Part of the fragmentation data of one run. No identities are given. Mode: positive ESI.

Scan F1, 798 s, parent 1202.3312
1) 221.082=474
2) 222.084=331
3) 281.050=305
4) 295.105=266
5) 355.070=499
6) 356.077=305
7) 429.089=640
8) 430.089=206
9) 503.108=293
10) 1202.328=1000

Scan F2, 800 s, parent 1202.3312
1) 207.033=168
2) 281.054=139
3) 295.106=136
4) 355.070=834
5) 369.121=240
6) 429.089=462
7) 430.091=143
8) 503.107=357
9) 504.104=401
10) 1202.329=1000

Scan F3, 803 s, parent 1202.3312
1) 221.084=287
2) 281.052=436
3) 341.018=327
4) 355.069=355
5) 356.070=366
6) 429.089=759
7) 430.089=444
8) 503.107=978
9) 504.109=342
10) 1202.335=1000

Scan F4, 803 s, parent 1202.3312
1) 147.065=219
2) 221.084=864
3) 281.050=660
4) 295.105=238
5) 341.017=307
6) 355.069=1000
7) 356.070=273
8) 429.087=572
9) 430.090=357
10) 503.106=407

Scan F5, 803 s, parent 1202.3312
1) 73.047=820
2) 147.064=690
3) 207.031=726
4) 221.083=789
5) 281.050=1000
6) 341.017=464
7) 342.017=215
8) 355.069=661
9) 356.072=168
10) 415.036=219

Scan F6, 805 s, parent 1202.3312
1) 207.030=272
2) 295.106=317
3) 296.103=290
4) 355.070=801
5) 357.063=298
6) 429.087=559
7) 430.088=317
8) 503.105=807
9) 1188.306=282
10) 1202.329=1000

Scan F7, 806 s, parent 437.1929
1) 57.069=53
2) 83.011=268
3) 362.154=343
4) 437.189=1000

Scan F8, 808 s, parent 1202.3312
1) 221.085=241
2) 295.102=200
3) 355.068=419
4) 356.067=260
5) 357.062=179
6) 429.088=588
7) 430.091=184
8) 503.108=298
9) 504.110=223
10) 1202.330=1000

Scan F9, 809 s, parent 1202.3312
1) 221.083=317
2) 221.096=225
3) 281.050=245
4) 355.068=1000
5) 356.069=230
6) 429.087=361
7) 430.088=506
8) 431.086=273
9) 503.104=607
10) 1202.336=816

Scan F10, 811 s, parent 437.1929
1) 79.015=578
2) 201.044=349
3) 302.219=122
4) 361.975=287
5) 383.130=315
6) 437.189=1000

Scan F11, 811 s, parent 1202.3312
1) 73.047=829
2) 147.065=826
3) 207.031=476
4) 221.084=967
5) 222.086=204
6) 281.051=1000
7) 282.051=211
8) 341.017=960
9) 355.069=492
10) 429.087=259

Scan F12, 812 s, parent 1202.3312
1) 73.046=901
2) 147.064=628
3) 207.032=413
4) 221.084=1000
5) 267.001=186
6) 281.050=992
7) 282.053=200
8) 341.017=627
9) 355.069=447
10) 356.071=159

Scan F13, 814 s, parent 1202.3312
1) 147.066=255
2) 221.084=764
3) 281.050=891
4) 283.050=251
5) 295.102=552
6) 341.019=354
7) 355.070=1000
8) 356.069=456
9) 429.088=848
10) 430.090=326

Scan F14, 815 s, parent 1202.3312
1) 73.046=1000
2) 147.064=734
3) 207.031=334
4) 221.084=914
5) 222.085=329
6) 281.050=987
7) 282.050=233
8) 283.046=229
9) 341.018=909
10) 355.069=302

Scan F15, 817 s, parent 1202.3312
1) 221.085=176
2) 282.051=168
3) 295.103=315
4) 355.069=508
5) 356.068=212
6) 429.088=618
7) 503.105=393
8) 504.108=234
9) 1187.308=158
10) 1202.330=1000

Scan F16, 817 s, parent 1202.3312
1) 73.047=545
2) 147.065=534
3) 207.032=312
4) 221.084=1000
5) 222.085=156
6) 281.050=678
7) 282.051=230
8) 341.017=470
9) 342.018=181
10) 355.069=461

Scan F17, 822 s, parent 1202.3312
1) 281.049=690
2) 355.069=565
3) 356.070=521
4) 429.089=626
5) 430.090=285
6) 431.081=306
7) 489.057=265
8) 503.104=746
9) 504.109=217
10) 1202.329=1000

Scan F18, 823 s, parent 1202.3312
1) 147.064=233
2) 221.083=973
3) 281.050=835
4) 282.050=256
5) 295.102=341
6) 355.069=1000
7) 356.071=333
8) 415.036=311
9) 429.089=737
10) 430.088=342

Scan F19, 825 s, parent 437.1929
1) 139.113=214
2) 162.098=761
3) 259.094=102
4) 276.814=44
5) 361.972=220
6) 437.197=1000

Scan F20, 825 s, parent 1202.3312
1) 221.084=880
2) 281.050=883
3) 282.051=210
4) 355.069=1000
5) 356.070=281
6) 357.065=162
7) 429.088=635
8) 430.088=311
9) 431.084=156
10) 503.104=230

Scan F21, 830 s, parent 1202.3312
1) 207.030=218
2) 221.084=767
3) 222.085=284
4) 281.050=724
5) 295.103=253
6) 355.069=1000
7) 356.070=231
8) 415.036=255
9) 429.087=692
10) 431.085=204

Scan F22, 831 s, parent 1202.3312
1) 221.084=595
2) 355.068=714
3) 356.069=299
4) 369.123=225
5) 429.090=351
6) 430.086=150
7) 431.089=177
8) 503.103=409
9) 1188.296=125
10) 1202.329=1000

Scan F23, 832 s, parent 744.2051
1) 221.083=394
2) 281.050=983
3) 282.052=288
4) 355.068=338
5) 429.089=549
6) 430.090=244
7) 503.106=1000
8) 504.105=583
9) 505.104=371
10) 744.205=906

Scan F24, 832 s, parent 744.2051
1) 73.046=757
2) 147.065=920
3) 221.083=462
4) 281.050=1000
5) 282.050=165
6) 283.046=191
7) 326.964=174
8) 341.017=536
9) 342.016=201
10) 415.037=208

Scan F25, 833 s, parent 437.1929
1) 135.088=51
2) 139.001=109
3) 224.117=695
4) 303.120=279
5) 341.200=160
6) 361.976=251
7) 378.214=114
8) 437.188=1000

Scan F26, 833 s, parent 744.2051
1) 221.083=288
2) 281.050=1000
3) 282.054=187
4) 355.069=353
5) 415.035=201
6) 429.088=411
7) 503.108=418
8) 504.109=355
9) 505.105=264
10) 744.206=454

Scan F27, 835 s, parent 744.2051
1) 147.067=177
2) 221.083=215
3) 281.050=1000
4) 282.052=277
5) 355.069=168
6) 429.086=574
7) 430.088=282
8) 503.107=548
9) 504.108=326
10) 744.204=354

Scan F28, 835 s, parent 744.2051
1) 73.047=646
2) 147.065=643
3) 207.032=217
4) 221.084=364
5) 281.050=1000
6) 282.053=180
7) 341.016=611
8) 342.018=235
9) 355.070=163
10) 415.037=197

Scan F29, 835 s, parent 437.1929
1) 137.019=438
2) 437.192=1000

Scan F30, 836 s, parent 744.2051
1) 221.085=245
2) 281.051=1000
3) 282.052=298
4) 295.103=174
5) 355.072=302
6) 429.087=516
7) 503.106=803
8) 504.108=397
9) 505.103=217
10) 744.207=554

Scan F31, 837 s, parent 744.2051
1) 221.083=304
2) 281.050=1000
3) 282.052=263
4) 341.015=229
5) 355.069=254
6) 429.089=510
7) 503.108=392
8) 504.106=344
9) 505.107=275
10) 744.209=564

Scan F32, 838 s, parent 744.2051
1) 73.047=830
2) 147.065=771
3) 207.031=276
4) 221.084=428
5) 266.997=162
6) 281.050=1000
7) 282.052=183
8) 326.967=150
9) 341.017=454
10) 342.018=246

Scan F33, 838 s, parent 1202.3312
1) 221.083=452
2) 281.049=549
3) 355.070=377
4) 356.071=392
5) 429.086=773
6) 430.086=686
7) 431.091=336
8) 503.100=177
9) 504.109=242
10) 1202.334=1000

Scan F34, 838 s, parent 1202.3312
1) 147.065=328
2) 207.032=199
3) 221.084=574
4) 281.050=845
5) 295.103=299
6) 341.017=210
7) 355.069=1000
8) 356.070=195
9) 429.086=390
10) 431.086=204

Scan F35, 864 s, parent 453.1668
1) 90.976=248
2) 133.085=70
3) 177.110=76
4) 235.117=101
5) 320.857=134
6) 362.789=110
7) 365.782=130
8) 370.287=114
9) 408.794=70
10) 453.170=1000

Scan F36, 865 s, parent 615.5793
1) 59.048=99
2) 71.085=74
3) 201.136=44
4) 202.103=69
5) 204.129=111
6) 221.136=80
7) 271.108=133
8) 489.210=110
9) 573.610=65
10) 615.580=1000

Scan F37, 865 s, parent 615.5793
1) 73.029=60
2) 214.173=131
3) 280.153=99
4) 291.271=123
5) 320.800=34
6) 334.045=51
7) 372.887=88
8) 420.960=48
9) 571.275=78
10) 615.578=1000

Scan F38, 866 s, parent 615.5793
1) 91.075=28
2) 99.080=120
3) 203.128=195
4) 205.143=11
5) 273.239=30
6) 335.195=84
7) 354.911=27
8) 420.965=55
9) 559.291=48
10) 615.578=1000

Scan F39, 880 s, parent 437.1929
1) 57.069=682
2) 90.976=753
3) 141.017=320
4) 212.122=201
5) 238.856=198
6) 277.814=552
7) 305.746=300
8) 331.116=536
9) 412.229=394
10) 437.199=1000

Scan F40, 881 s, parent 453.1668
1) 57.070=520
2) 123.977=356
3) 156.957=783
4) 189.848=957
5) 200.801=272
6) 229.803=396
7) 237.868=196
8) 244.041=680
9) 276.807=1000
10) 288.768=200

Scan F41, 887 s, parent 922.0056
1) 154.997=249
2) 175.989=168
3) 177.982=199
4) 249.000=202
5) 319.930=176
6) 434.944=154
7) 454.933=159
8) 565.964=125
9) 677.978=355
10) 922.006=1000

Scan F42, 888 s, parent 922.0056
1) 302.865=14
2) 416.937=26
3) 790.981=6
4) 863.964=61
5) 922.008=1000

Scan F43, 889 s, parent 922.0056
1) 351.823=12
2) 357.158=22
3) 506.871=14
4) 565.962=33
5) 677.971=46
6) 715.922=154
7) 723.309=66
8) 789.984=149
9) 848.238=54
10) 922.011=1000

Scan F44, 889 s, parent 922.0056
1) 153.986=155
2) 250.909=191
3) 268.922=111
4) 339.939=301
5) 386.922=109
6) 453.944=148
7) 677.973=354
8) 678.975=162
9) 789.987=217
10) 922.012=1000

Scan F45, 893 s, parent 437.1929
1) 71.085=1000
2) 112.900=625
3) 170.864=586
4) 177.019=365
5) 182.117=311
6) 218.814=808
7) 231.989=449
8) 241.852=399
9) 258.850=221
10) 437.187=575

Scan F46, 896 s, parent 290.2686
1) 74.060=1000
2) 156.961=562
3) 158.143=649
4) 163.111=413
5) 208.086=495
6) 219.097=691
7) 221.835=598
8) 242.247=971
9) 243.248=747
10) 271.794=535

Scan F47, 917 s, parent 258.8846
1) 55.935=1000
2) 56.933=184
3) 57.935=119
4) 128.893=284
5) 142.869=133

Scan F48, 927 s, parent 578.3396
1) 89.059=1000
2) 139.053=460
3) 164.094=95
4) 295.071=414
5) 332.767=205

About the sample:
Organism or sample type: Tunicata
Instrument: 6545 Q-TOF LC/MS
Study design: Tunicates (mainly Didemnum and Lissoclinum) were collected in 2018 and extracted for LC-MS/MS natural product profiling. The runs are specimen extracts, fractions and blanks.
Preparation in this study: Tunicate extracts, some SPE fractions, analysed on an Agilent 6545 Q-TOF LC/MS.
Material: tunicate
Method: Agilent 6545 Q-TOF LC/MS
Dataset: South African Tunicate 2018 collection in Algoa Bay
